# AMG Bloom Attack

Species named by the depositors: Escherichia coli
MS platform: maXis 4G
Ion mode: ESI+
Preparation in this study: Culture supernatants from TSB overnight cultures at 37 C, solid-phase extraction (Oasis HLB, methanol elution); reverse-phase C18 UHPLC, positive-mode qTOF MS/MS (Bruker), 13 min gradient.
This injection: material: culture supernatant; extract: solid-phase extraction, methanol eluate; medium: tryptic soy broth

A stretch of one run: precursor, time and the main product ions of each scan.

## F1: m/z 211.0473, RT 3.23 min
211.0477 : 10000
188.0046 : 145
185.0811 : 145
184.9821 : 147
183.0656 : 782
160.9954 : 116
155.0857 : 207
154.0022 : 408
139.0699 : 91
138.0641 : 275
136.0536 : 108
114.0354 : 193
98.0135 : 527
86.0562 : 1282

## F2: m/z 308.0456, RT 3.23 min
262.0638 : 572
220.9717 : 256
182.9993 : 1476
181.9977 : 9146
165.9803 : 260
164.9781 : 3542
146.9791 : 351
137.0119 : 438
136.0125 : 10000
127.0519 : 900
122.9863 : 1700
118.9944 : 1492
109.0507 : 280
91.0116 : 706

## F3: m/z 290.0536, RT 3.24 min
290.0531 : 10000
288.0408 : 542
262.0676 : 331
249.0286 : 923
248.0261 : 5967
247.0180 : 955
242.0527 : 336
204.9911 : 923
203.9832 : 754
176.0018 : 823
167.9701 : 537
164.0077 : 304
148.0186 : 542
134.9939 : 312

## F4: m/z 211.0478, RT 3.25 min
211.0476 : 10000
209.0453 : 101
195.0342 : 133
194.0305 : 179
188.0052 : 93
184.0646 : 140
183.0643 : 710
170.9305 : 96
155.0808 : 101
154.0049 : 504
114.0378 : 575
98.0110 : 359
87.0595 : 214
86.0570 : 1075

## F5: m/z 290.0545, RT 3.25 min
290.0527 : 10000
288.0410 : 671
249.0271 : 1162
248.0254 : 5122
247.0167 : 1355
242.0509 : 436
220.0434 : 649
204.9855 : 543
203.9828 : 1338
176.0265 : 299
176.0005 : 718
148.0181 : 577
116.0181 : 372
110.0220 : 547

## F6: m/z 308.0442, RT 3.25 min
306.0742 : 1306
306.0418 : 1857
258.0002 : 1266
212.0156 : 1367
183.0038 : 1592
181.9982 : 10000
172.0023 : 1735
164.9768 : 2776
163.0203 : 1409
146.9768 : 1938
136.0114 : 6040
122.9869 : 1980
109.0524 : 1163
86.0529 : 1163

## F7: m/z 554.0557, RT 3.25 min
455.0593 : 1766
342.0251 : 1162
281.0585 : 1029
253.0748 : 614
246.0055 : 1251
245.0017 : 10000
217.0357 : 814
182.0326 : 1267
154.0521 : 2473
147.9922 : 552
120.0241 : 1697
101.0249 : 918
86.0562 : 1722
84.0037 : 767

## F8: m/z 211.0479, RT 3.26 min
211.0476 : 10000
194.0341 : 123
183.0664 : 285
171.0739 : 95
155.0801 : 113
154.0019 : 385
152.9944 : 126
138.0651 : 369
127.0287 : 149
114.0409 : 254
110.0218 : 113
98.0139 : 495
87.0586 : 136
86.0560 : 1072

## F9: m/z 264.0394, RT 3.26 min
235.0359 : 349
221.0561 : 388
194.9902 : 401
189.0487 : 336
181.0527 : 362
173.9932 : 504
168.0106 : 466
167.0087 : 621
166.0100 : 8462
153.0354 : 750
121.0245 : 867
120.0248 : 10000
110.0072 : 479
99.0352 : 1086

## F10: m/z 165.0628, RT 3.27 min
165.0629 : 2788
139.0627 : 1259
138.0621 : 10000
137.0443 : 1497
123.0379 : 1531
121.0436 : 1666
120.0239 : 2211
111.0648 : 8130
108.0277 : 1327
96.0353 : 8369
95.0396 : 1462
93.0260 : 2380
91.0070 : 1259
82.0277 : 4014

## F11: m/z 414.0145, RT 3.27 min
414.0136 : 10000
386.0316 : 3127
368.0300 : 1600
340.0453 : 1836
298.9899 : 1510
214.9815 : 1736
187.9846 : 2639
183.0284 : 1375
182.0328 : 1410
172.0534 : 1492
169.0017 : 2957
145.9942 : 1682
136.0502 : 1465
130.0048 : 2695

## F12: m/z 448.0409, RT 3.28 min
420.0043 : 938
331.0146 : 649
265.0317 : 934
228.9914 : 681
216.0029 : 549
214.9839 : 830
192.0148 : 535
187.9865 : 601
168.9981 : 684
168.0038 : 583
130.0065 : 545
121.0277 : 1361
120.0254 : 10000
118.0309 : 740

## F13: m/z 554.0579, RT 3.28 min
455.0550 : 998
360.0288 : 1130
246.0067 : 1078
245.0016 : 10000
230.0062 : 1152
217.0341 : 836
215.0411 : 1108
182.0337 : 1394
181.0135 : 917
154.0510 : 2150
120.0259 : 976
101.0243 : 1218
86.0565 : 3022
84.0063 : 844

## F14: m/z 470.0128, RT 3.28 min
470.0108 : 10000
383.0553 : 899
370.9906 : 1698
356.9818 : 769
354.0544 : 699
297.0460 : 929
296.0407 : 2617
261.0430 : 1449
229.0531 : 1039
197.0168 : 909
171.0152 : 1858
147.0055 : 739
120.0258 : 909
86.0569 : 1249

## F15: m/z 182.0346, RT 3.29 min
182.0352 : 10000
163.9941 : 977
155.0473 : 794
153.0686 : 657
138.0140 : 534
137.0596 : 687
136.0493 : 4656
125.9965 : 1267
122.0258 : 687
112.9863 : 458
110.9928 : 489
110.0104 : 443
94.0174 : 672
80.0123 : 5298

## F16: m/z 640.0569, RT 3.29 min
413.0120 : 1382
412.0107 : 5171
360.0275 : 4663
327.0612 : 1683
326.0602 : 7920
315.0027 : 5161
288.0228 : 1674
287.0195 : 10000
219.9714 : 5366
211.0488 : 6191
191.9893 : 6675
183.0647 : 4246
154.0526 : 1569
116.0169 : 1588

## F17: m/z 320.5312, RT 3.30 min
316.0090 : 1152
315.0008 : 4312
288.0229 : 1639
287.0193 : 10000
219.9717 : 3977
193.0175 : 856
191.9916 : 3936
183.0632 : 1296
173.9847 : 1208
165.9771 : 1032
146.0040 : 1432
119.0058 : 1088
116.0175 : 5454
86.0558 : 1576

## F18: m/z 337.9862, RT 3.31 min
337.9877 : 1628
320.9904 : 1571
319.9816 : 10000
304.9662 : 1169
292.0018 : 861
273.9976 : 3972
268.0161 : 1062
259.9891 : 1056
246.0132 : 823
145.9902 : 1144
143.9782 : 773
130.0080 : 1313
127.9888 : 892
120.0266 : 786

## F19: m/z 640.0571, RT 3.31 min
412.0127 : 5552
361.0301 : 2002
360.0280 : 7095
326.0599 : 8013
315.0037 : 4688
288.0226 : 1838
287.0201 : 10000
263.0192 : 1860
219.9713 : 5386
211.0484 : 4521
191.9892 : 5830
183.0657 : 3745
154.0525 : 2588
116.0164 : 1796

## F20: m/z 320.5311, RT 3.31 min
315.0029 : 6567
288.0280 : 1917
287.0197 : 9390
274.9971 : 792
219.9723 : 7041
192.9908 : 847
191.9881 : 10000
183.0660 : 1403
154.0528 : 1111
146.9882 : 1361
146.0036 : 986
119.0044 : 1597
116.0178 : 7583
86.0546 : 3542

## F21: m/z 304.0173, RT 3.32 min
304.0175 : 2810
302.0284 : 889
286.0146 : 5605
258.0445 : 1578
230.9797 : 2347
230.0511 : 775
229.9762 : 10000
209.0703 : 732
188.0584 : 1195
170.9922 : 1316
153.0381 : 917
138.0648 : 804
129.0094 : 711
115.0002 : 711

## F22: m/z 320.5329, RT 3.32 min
315.0064 : 6587
288.0194 : 3530
287.0213 : 10000
274.0632 : 1216
273.9961 : 1395
230.9834 : 1514
219.9699 : 3621
191.9892 : 6885
173.9880 : 1661
146.0113 : 1514
131.9888 : 1335
117.0166 : 1543
116.0176 : 6558
86.0567 : 4570

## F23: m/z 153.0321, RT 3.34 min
153.0332 : 10000
137.0370 : 620
136.9628 : 427
135.0232 : 1089
134.0233 : 342
131.9118 : 598
127.0128 : 769
123.0373 : 1560
122.0437 : 684
122.0259 : 1004
111.0662 : 470
110.0118 : 491
82.0302 : 534
79.0152 : 470

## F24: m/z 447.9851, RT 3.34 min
447.9855 : 10000
420.0027 : 5972
401.9997 : 2859
298.9881 : 1683
216.0063 : 2827
214.9839 : 2124
206.0252 : 1650
187.9839 : 4363
170.0174 : 1715
169.9856 : 2067
168.9997 : 2844
144.0155 : 1675
130.0061 : 4077
116.0166 : 2664

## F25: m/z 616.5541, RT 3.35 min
445.0456 : 1316
404.0326 : 2991
345.0266 : 1721
344.0282 : 8179
307.0264 : 2766
280.0457 : 1450
279.0463 : 10000
251.0626 : 6514
229.0520 : 1613
227.0003 : 3000
223.0812 : 1541
199.0189 : 1882
182.0368 : 1396
180.0189 : 7729

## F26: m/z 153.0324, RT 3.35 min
153.0326 : 10000
136.0333 : 1046
135.0312 : 2615
131.9131 : 463
126.0345 : 478
125.0232 : 508
124.0178 : 583
123.0331 : 1300
122.0285 : 388
113.9110 : 359
110.0208 : 374
108.0004 : 553
97.0566 : 448
95.0042 : 433

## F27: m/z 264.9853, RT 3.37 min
264.9877 : 10000
241.0156 : 558
223.0837 : 725
193.0066 : 781
181.0460 : 576
173.0787 : 613
166.0109 : 1152
138.0139 : 836
137.0088 : 1283
130.9964 : 502
120.0305 : 1357
115.0582 : 855
107.0002 : 651
94.0226 : 613

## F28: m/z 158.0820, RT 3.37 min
158.0823 : 10000
142.9468 : 431
133.9127 : 862
128.0015 : 616
116.0551 : 472
102.0430 : 1150

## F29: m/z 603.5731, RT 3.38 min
584.0651 : 1851
583.0624 : 5503
455.0618 : 2245
365.0556 : 1697
345.0290 : 1653
344.0269 : 10000
342.0272 : 1631
281.0611 : 2081
230.0102 : 6025
227.0002 : 2651
182.0354 : 2128
154.0525 : 4790
136.0134 : 4182
120.0263 : 2162

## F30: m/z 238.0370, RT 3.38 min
238.0380 : 10000
179.0375 : 917
178.0421 : 6455
164.0116 : 303
162.0192 : 483
149.0079 : 360
148.0102 : 867
147.9878 : 237
138.0502 : 401
137.0273 : 295
136.0490 : 1194
119.0301 : 1006
91.0124 : 262
81.0269 : 286

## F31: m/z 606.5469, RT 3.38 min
584.0628 : 2312
583.0639 : 6255
455.0614 : 2196
365.0556 : 2114
345.0302 : 2241
344.0286 : 10000
281.0600 : 2344
230.0097 : 9780
227.0012 : 4102
182.0357 : 2050
154.0533 : 5430
136.0138 : 4485
120.0264 : 2156
86.0564 : 2021

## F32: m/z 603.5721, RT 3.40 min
584.0645 : 2222
583.0642 : 4736
345.0273 : 1796
344.0287 : 10000
342.0288 : 1870
281.0606 : 2098
230.0096 : 4290
227.0007 : 3005
199.0187 : 1915
182.0357 : 1755
154.0533 : 5195
136.0133 : 1786
120.0264 : 1910
86.0562 : 1770

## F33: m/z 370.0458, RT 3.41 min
301.9972 : 1411
300.9957 : 8115
274.0143 : 1791
273.0126 : 10000
230.0555 : 711
229.0517 : 8584
211.0489 : 895
205.9637 : 4043
187.9612 : 1113
183.0662 : 1794
178.9847 : 591
177.9802 : 5303
159.9775 : 909
86.0570 : 1027

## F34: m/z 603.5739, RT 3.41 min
584.0602 : 1863
583.0665 : 3440
344.0270 : 10000
342.0261 : 1945
337.0738 : 1332
253.0737 : 1111
230.0103 : 4607
229.0495 : 1119
227.0017 : 3562
217.0351 : 2002
199.0187 : 1299
195.0230 : 1259
154.0541 : 4255
136.0139 : 1127

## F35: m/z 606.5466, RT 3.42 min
583.0566 : 6519
455.0596 : 3186
365.0571 : 2114
344.0290 : 10000
337.0676 : 2406
245.0124 : 2017
230.0101 : 9092
229.0538 : 2603
226.9989 : 2472
182.0353 : 3186
154.0519 : 4617
136.0118 : 4048
120.0267 : 2520
86.0557 : 2847

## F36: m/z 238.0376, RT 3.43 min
238.0382 : 10000
197.0465 : 163
195.0708 : 193
179.0440 : 831
178.0427 : 6206
162.0176 : 205
148.0089 : 1416
137.0377 : 199
136.0498 : 1066
120.0258 : 187
119.0306 : 187
109.0136 : 602
108.0314 : 229
84.0089 : 169

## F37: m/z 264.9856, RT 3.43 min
264.9864 : 10000
263.0099 : 878
242.0057 : 1411
237.9791 : 1003
210.0286 : 815
189.9417 : 753
159.0645 : 1035
151.0382 : 909
148.0071 : 721
123.0002 : 909
120.0220 : 878
117.0147 : 847
109.0456 : 878
93.9848 : 1505

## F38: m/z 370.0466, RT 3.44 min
301.9969 : 1350
300.9949 : 7041
274.0154 : 1175
273.0125 : 10000
269.0244 : 547
230.0550 : 902
229.0527 : 6558
211.0508 : 1591
205.9639 : 2585
187.9629 : 623
183.0681 : 1661
177.9816 : 3884
159.9785 : 1484
86.0560 : 1213

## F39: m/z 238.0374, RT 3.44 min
238.0364 : 10000
234.0206 : 597
229.0133 : 796
210.0560 : 796
196.0206 : 870
182.9132 : 572
178.0433 : 8008
177.0190 : 622
150.0656 : 721
148.9360 : 572
137.0513 : 895
137.0354 : 622
119.0319 : 547
109.0479 : 547

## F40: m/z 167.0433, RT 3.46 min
167.0429 : 10000
149.0373 : 2284
144.9900 : 975
141.0385 : 780
139.0268 : 1504
137.0462 : 1671
136.0394 : 1115
133.8784 : 891
125.0163 : 2062
123.0128 : 780
122.9854 : 975
120.0265 : 807
109.0247 : 1031
84.9213 : 2423

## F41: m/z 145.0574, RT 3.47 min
145.0567 : 10000
121.9633 : 1196
121.0337 : 706
120.9974 : 647
118.0130 : 1000
103.0297 : 3804
101.0141 : 1412
97.0615 : 1157
90.0298 : 745
89.0189 : 5942
87.0053 : 922
84.0136 : 588
83.0109 : 706
75.0101 : 1980

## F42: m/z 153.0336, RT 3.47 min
153.0327 : 10000
139.9965 : 740
136.0367 : 769
135.0309 : 2988
134.0204 : 828
133.9517 : 1450
127.0331 : 621
126.0307 : 592
124.0393 : 533
123.0371 : 5859
109.0520 : 858
97.9469 : 769
96.0395 : 681
83.0228 : 917

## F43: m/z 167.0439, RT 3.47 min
167.0417 : 10000
152.0051 : 551
149.0401 : 1428
144.9945 : 714
141.0440 : 837
139.0594 : 1571
137.0459 : 510
135.9946 : 694
125.0145 : 551
124.0299 : 551
123.0146 : 571
120.0256 : 592
107.0002 : 531
84.9203 : 1552

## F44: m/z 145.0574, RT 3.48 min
145.0565 : 10000
121.0312 : 392
109.0537 : 694
107.0211 : 1210
104.0343 : 558
103.0298 : 4402
101.0128 : 991
97.0534 : 374
97.0207 : 314
89.0197 : 8350
87.0050 : 753
83.0489 : 540
83.0108 : 771
75.0101 : 439

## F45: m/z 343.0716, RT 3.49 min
335.0042 : 853
281.9910 : 547
258.0579 : 534
221.9649 : 547
200.9755 : 814
198.0621 : 4326
184.0520 : 3625
132.0423 : 4199
119.0327 : 674
118.0331 : 10000
115.0049 : 522
110.0239 : 738
86.0567 : 9438
85.0271 : 560

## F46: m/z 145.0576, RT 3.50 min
145.0583 : 10000
128.0136 : 447
121.9676 : 841
115.0208 : 473
109.0516 : 1143
107.0204 : 526
103.0284 : 4468
97.0190 : 749
89.0186 : 9604
87.0020 : 605
85.0279 : 447
84.0161 : 526
83.0108 : 986
75.0107 : 920

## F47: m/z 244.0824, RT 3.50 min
242.0305 : 1129
233.0399 : 504
225.0453 : 685
224.0190 : 665
203.0264 : 625
180.9961 : 645
132.9608 : 544
127.0542 : 2983
120.0294 : 1271
119.0387 : 1169
118.0340 : 10000
109.0513 : 544
103.0150 : 625
100.0660 : 685

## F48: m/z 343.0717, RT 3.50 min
336.0054 : 1702
335.0009 : 3857
240.9665 : 1115
240.1265 : 5518
239.9725 : 2817
229.0568 : 1096
212.0480 : 1399
198.0598 : 4556
184.0474 : 1702
132.0408 : 2439
118.0335 : 8618
116.0181 : 2949
87.0645 : 1417
86.0576 : 10000

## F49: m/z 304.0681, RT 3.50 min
304.0681 : 10000
277.0794 : 584
261.0307 : 739
252.9386 : 721
248.0296 : 1924
218.9942 : 550
217.9878 : 602
208.0507 : 1100
190.0121 : 1323
183.9938 : 550
182.9980 : 533
175.9731 : 602
161.0616 : 619
148.0322 : 584

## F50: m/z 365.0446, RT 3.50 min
365.0452 : 10000
363.0540 : 393
363.0085 : 1527
344.9932 : 375
337.0600 : 991
266.9771 : 411
252.0070 : 696
241.9753 : 1902
211.0555 : 375
166.0028 : 357
149.0079 : 393
148.0107 : 1947
93.9849 : 438
86.0569 : 527

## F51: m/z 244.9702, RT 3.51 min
244.9708 : 10000
243.0305 : 349
224.9863 : 394
224.0234 : 394
217.0348 : 518
204.0623 : 349
161.0296 : 507
153.9972 : 383
127.0525 : 878
126.0270 : 540
120.0287 : 957
119.0373 : 327
118.0339 : 2466
98.0160 : 1104

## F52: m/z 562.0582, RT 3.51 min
559.1032 : 2571
539.0477 : 2803
455.0665 : 2649
344.0313 : 10000
295.0349 : 9409
245.0175 : 5552
228.0035 : 2390
227.0015 : 6094
217.0368 : 5425
199.0193 : 4241
125.9974 : 2725
120.0280 : 5425
101.0239 : 2571
84.0067 : 2957

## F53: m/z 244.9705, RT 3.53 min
244.9699 : 10000
241.0200 : 202
233.0217 : 190
221.9896 : 190
218.9209 : 207
217.0413 : 490
202.0046 : 184
198.9956 : 196
185.0485 : 190
183.9755 : 184
181.0102 : 179
149.0071 : 236
138.9541 : 265
120.0260 : 1215

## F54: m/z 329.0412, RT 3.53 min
329.0403 : 9268
312.9782 : 181
273.0200 : 259
209.0078 : 947
208.0045 : 8135
187.9452 : 190
170.9066 : 181
149.0127 : 1049
148.0096 : 10000
147.0123 : 224
130.0032 : 337
120.0207 : 249
119.9936 : 259
93.9870 : 878

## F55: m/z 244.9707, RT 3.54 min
244.9701 : 10000
236.9964 : 304
226.9552 : 304
185.9995 : 446
185.0286 : 406
178.0539 : 335
165.9233 : 304
162.9800 : 304
154.0002 : 892
141.0165 : 314
130.9920 : 710
120.0286 : 1592
118.0298 : 456
93.0287 : 324

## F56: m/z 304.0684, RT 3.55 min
304.0684 : 10000
276.0867 : 323
275.0439 : 1311
249.0331 : 938
248.0307 : 5850
219.0039 : 1276
217.9993 : 822
191.0205 : 363
190.0141 : 847
176.0008 : 282
167.9787 : 414
163.0490 : 282
162.0289 : 620
137.0084 : 373

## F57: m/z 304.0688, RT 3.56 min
304.0728 : 10000
302.0148 : 1794
275.0436 : 1611
249.0227 : 1501
248.0292 : 4724
236.9924 : 1099
232.0138 : 1318
217.9944 : 3992
167.9724 : 1062
165.0701 : 1392
142.9981 : 1758
120.0311 : 1062
98.0226 : 1355
95.0213 : 1318

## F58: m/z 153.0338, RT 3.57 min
153.0352 : 10000
137.9604 : 515
135.0311 : 2139
127.0514 : 273
125.0120 : 370
123.0385 : 2267
122.0300 : 370
113.0047 : 177
109.0262 : 402
108.0208 : 354
80.0085 : 257

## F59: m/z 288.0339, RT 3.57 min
288.0340 : 3765
251.0424 : 1510
243.0412 : 1488
242.0466 : 10000
223.0566 : 2319
214.9889 : 1292
200.0152 : 1444
187.0102 : 1444
186.0099 : 4705
178.0574 : 1138
174.0143 : 1816
172.0362 : 1641
116.0157 : 1641
110.0179 : 1116

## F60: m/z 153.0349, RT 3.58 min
153.0350 : 10000
138.0197 : 301
135.0312 : 1107
133.9533 : 243
123.0362 : 971
122.0288 : 476
121.0246 : 175
118.0155 : 204
117.9978 : 291
115.9505 : 136
110.0320 : 437
107.0259 : 155
94.0220 : 495

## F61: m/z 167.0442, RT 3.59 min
167.0436 : 10000
149.0424 : 1958
143.9339 : 1024
141.0453 : 1687
139.0595 : 1716
139.0279 : 2108
137.0474 : 1687
135.0316 : 1115
130.9417 : 873
130.0417 : 934
126.9924 : 934
120.0282 : 1385
118.8972 : 964
84.9206 : 5273

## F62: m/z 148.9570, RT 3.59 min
148.9566 : 10000
121.9615 : 958
120.9665 : 881

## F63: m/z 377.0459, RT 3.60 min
315.0062 : 2029
288.0263 : 1283
287.0246 : 2566
232.0330 : 873
229.0556 : 1438
219.9745 : 1165
191.9902 : 2566
184.0488 : 1747
167.0439 : 701
166.0136 : 8516
148.0107 : 2766
121.0319 : 938
120.0273 : 10000
86.0572 : 755

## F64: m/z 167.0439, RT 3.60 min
167.0416 : 10000
153.9971 : 1049
149.0366 : 1498
144.9944 : 1011
143.9332 : 1199
139.0624 : 1049
138.0604 : 899
137.0461 : 1199
137.0276 : 1273
125.0134 : 861
124.0578 : 2434
121.9982 : 936
121.0260 : 1086
84.9197 : 1910

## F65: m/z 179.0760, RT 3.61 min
179.0755 : 10000
177.0018 : 58
164.0541 : 96
162.9995 : 63
153.0703 : 154
138.0039 : 81
136.8660 : 60
136.0389 : 141
135.0305 : 114
124.0473 : 71
123.0373 : 2688
122.0300 : 1125
121.0211 : 139
108.0203 : 137

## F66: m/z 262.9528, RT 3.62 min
262.9524 : 10000
244.0033 : 1610
233.0167 : 1161
231.9917 : 1273
208.9667 : 1086
206.9979 : 1385
194.0114 : 1124
156.0169 : 1199
147.0444 : 1161
138.0187 : 1461
129.0460 : 1873
128.9661 : 1124
111.0327 : 1161
91.0162 : 1199

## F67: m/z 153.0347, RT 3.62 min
153.0344 : 10000
138.9539 : 534
137.9613 : 780
135.0327 : 2361
123.0372 : 2998
122.9872 : 698
122.0275 : 637
119.9757 : 411
110.0326 : 411
110.0104 : 1622
108.0112 : 739
95.9877 : 657

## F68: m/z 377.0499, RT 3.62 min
377.0538 : 10000
355.9950 : 2363
315.0077 : 3000
287.0245 : 6274
255.9860 : 2817
241.9781 : 3242
229.0535 : 2576
219.9751 : 2939
191.9911 : 3940
184.0543 : 3818
173.9897 : 2061
166.0136 : 8696
148.0104 : 9878
120.0258 : 7939

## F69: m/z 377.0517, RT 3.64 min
377.0555 : 10000
375.0465 : 1315
241.9740 : 4150
234.0528 : 1160
229.0565 : 2759
218.0584 : 1185
184.0890 : 1572
183.0667 : 1547
162.0193 : 2242
148.0099 : 9795
120.0270 : 2759
107.0089 : 1057
93.9861 : 1108
86.0560 : 1443

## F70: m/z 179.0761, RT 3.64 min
179.0760 : 10000
163.0098 : 108
160.0230 : 96
153.9969 : 210
136.0502 : 260
135.9913 : 114
135.0345 : 111
124.0402 : 114
123.0368 : 2600
122.0297 : 976
121.0218 : 380
120.0280 : 139
111.0387 : 99
93.0282 : 93

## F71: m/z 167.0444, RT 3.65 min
167.0449 : 10000
162.9483 : 807
150.0422 : 870
149.0503 : 1522
139.0585 : 1211
138.9921 : 839
134.0052 : 1087
122.0204 : 1428
121.0233 : 963
120.0259 : 1211
118.9884 : 1273
102.9243 : 1522
84.9222 : 2578
82.0250 : 776

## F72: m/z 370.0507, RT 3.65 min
300.9892 : 803
273.0177 : 2295
250.9936 : 9053
241.0142 : 1573
229.0524 : 2472
223.0145 : 1702
205.9643 : 1926
195.0238 : 2874
185.0179 : 1444
184.0168 : 10000
166.0139 : 2537
145.9694 : 915
118.0308 : 1027
86.0586 : 1220

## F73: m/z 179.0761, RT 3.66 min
179.0773 : 10000
164.0554 : 413
163.0187 : 295
162.9961 : 275
137.0447 : 619
136.0410 : 815
135.0331 : 265
127.9762 : 324
123.9881 : 363
123.0362 : 2338
122.0292 : 1425
119.9434 : 295
111.0358 : 265
107.9989 : 383

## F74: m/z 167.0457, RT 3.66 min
167.0435 : 10000
150.0460 : 987
143.9340 : 2917
139.0599 : 6226
138.0178 : 2705
136.0387 : 1159
133.8864 : 987
125.9115 : 1459
124.0317 : 1716
123.0321 : 987
122.0303 : 2917
120.0303 : 2017
84.9194 : 3132
80.0221 : 858

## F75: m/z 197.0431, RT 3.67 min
197.0428 : 10000
175.8731 : 85
172.9981 : 116
170.0650 : 121
169.0591 : 1099
154.0068 : 267
153.0422 : 119
141.0743 : 148
125.0599 : 100
124.0594 : 121
109.0257 : 172
100.0299 : 211
98.0156 : 710
95.0078 : 95

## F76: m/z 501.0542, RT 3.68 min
472.0388 : 466
399.0318 : 679
384.0692 : 1359
383.0686 : 2344
375.0200 : 359
245.0273 : 1359
229.0561 : 2396
229.0095 : 393
217.0405 : 772
155.0116 : 859
137.0175 : 833
136.0158 : 10000
120.0281 : 533
91.0151 : 320

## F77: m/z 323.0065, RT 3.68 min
323.0070 : 10000
277.0261 : 269
276.0208 : 2651
251.0146 : 222
248.0350 : 457
214.9887 : 195
190.8800 : 343
183.9830 : 283
182.0111 : 202
178.0128 : 222
143.9972 : 202
130.0156 : 209
129.0115 : 397
91.0145 : 195

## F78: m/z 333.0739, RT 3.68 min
333.0723 : 1006
270.9725 : 380
224.1505 : 369
221.0393 : 582
220.0374 : 10000
216.0563 : 403
211.8596 : 392
188.0594 : 425
187.0062 : 604
175.0531 : 1208
174.0530 : 4631
162.9128 : 459
105.0002 : 526
86.0577 : 727

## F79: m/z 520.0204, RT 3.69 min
520.0225 : 10000
500.9841 : 718
464.0082 : 2715
463.5009 : 5186
361.9907 : 842
316.9640 : 573
306.0289 : 561
302.9978 : 864
249.0531 : 561
221.0610 : 662
197.0201 : 539
136.0126 : 595
116.0083 : 550
86.0556 : 640

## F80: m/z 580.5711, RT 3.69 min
344.0343 : 2117
342.0340 : 773
236.0450 : 1765
235.0432 : 10000
227.0028 : 1104
217.0348 : 883
208.0658 : 779
207.0605 : 2937
195.0309 : 834
179.0783 : 1028
167.0462 : 704
123.0385 : 621
120.0304 : 1062
84.0060 : 738

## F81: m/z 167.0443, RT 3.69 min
167.0450 : 10000
149.0333 : 1177
143.9350 : 1340
141.0412 : 980
139.0626 : 3496
137.0460 : 2615
135.9951 : 751
135.0329 : 948
125.9331 : 784
121.0272 : 1046
120.0256 : 850
102.9284 : 980
85.9253 : 751
84.9215 : 3823

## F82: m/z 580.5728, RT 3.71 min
344.0318 : 2112
342.0320 : 781
249.0500 : 583
245.0175 : 627
236.0456 : 1508
235.0416 : 10000
229.0186 : 550
227.0063 : 847
217.0399 : 1892
208.0630 : 979
207.0607 : 2871
199.0188 : 858
179.0760 : 1552
86.0601 : 1133

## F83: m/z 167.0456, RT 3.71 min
167.0452 : 10000
145.9724 : 1606
143.9392 : 2490
139.0616 : 4539
138.0192 : 1085
136.0398 : 923
125.9286 : 964
124.0487 : 884
123.0349 : 683
120.0327 : 1165
102.9288 : 1405
92.9458 : 884
86.9188 : 1445
84.9215 : 4939

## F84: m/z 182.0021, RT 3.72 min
182.0049 : 10000
169.9664 : 1379
167.9887 : 1207
163.9987 : 2874
159.8941 : 1006
156.0747 : 1437
155.0921 : 1092
155.0539 : 2500
153.0680 : 5059
145.0133 : 891
129.0153 : 862
98.9441 : 977
94.0288 : 833
93.0288 : 862

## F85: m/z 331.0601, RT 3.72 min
331.0572 : 1517
205.0104 : 7017
197.0614 : 1165
187.9877 : 8076
176.9153 : 1517
174.9167 : 3145
160.0249 : 2086
159.0232 : 6343
145.9982 : 3931
143.0111 : 1301
132.0260 : 1246
130.0078 : 1464
118.0130 : 2764
98.9405 : 10000

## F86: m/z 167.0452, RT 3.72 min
167.0457 : 10000
157.0632 : 1423
149.0638 : 1500
143.9321 : 2654
142.0074 : 1192
139.0614 : 6885
137.0501 : 1808
135.0291 : 1731
130.0101 : 1077
125.0230 : 1307
108.9990 : 1923
102.9249 : 1654
95.0086 : 961
84.9198 : 3770

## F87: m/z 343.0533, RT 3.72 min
343.0559 : 6011
302.9919 : 685
250.8879 : 809
229.0593 : 615
227.0419 : 650
223.0255 : 633
222.0151 : 3621
208.0096 : 633
177.9973 : 791
174.9143 : 756
149.0438 : 527
149.0166 : 773
148.0103 : 10000
124.9818 : 562

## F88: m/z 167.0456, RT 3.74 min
167.0462 : 10000
154.0013 : 1548
150.9721 : 1111
149.0444 : 1627
144.9213 : 912
139.0628 : 1746
138.0256 : 952
136.0099 : 1111
127.0066 : 1071
125.0137 : 1151
124.9899 : 833
120.0208 : 1031
98.0111 : 1270
84.9208 : 5039

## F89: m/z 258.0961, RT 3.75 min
258.0964 : 283
240.0951 : 105
212.1117 : 528
133.0478 : 867
132.0447 : 10000
128.0578 : 146
127.0567 : 1660
109.0529 : 242
87.0615 : 290
86.0582 : 6577

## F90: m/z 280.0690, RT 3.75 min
280.0688 : 10000
275.9194 : 364
260.9919 : 364
253.7744 : 436
222.1300 : 509
205.0771 : 400
154.0150 : 1490
145.0150 : 691
144.0174 : 382
139.9406 : 382
130.0085 : 418
123.0634 : 527
122.0484 : 582
93.0282 : 454

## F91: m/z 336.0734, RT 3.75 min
290.0876 : 508
244.0235 : 539
183.0053 : 1647
182.0026 : 10000
164.9827 : 4309
155.0766 : 624
146.9802 : 435
137.0191 : 869
136.0167 : 8594
123.9929 : 361
122.9904 : 1696
118.9968 : 367
95.0431 : 398
91.0143 : 569
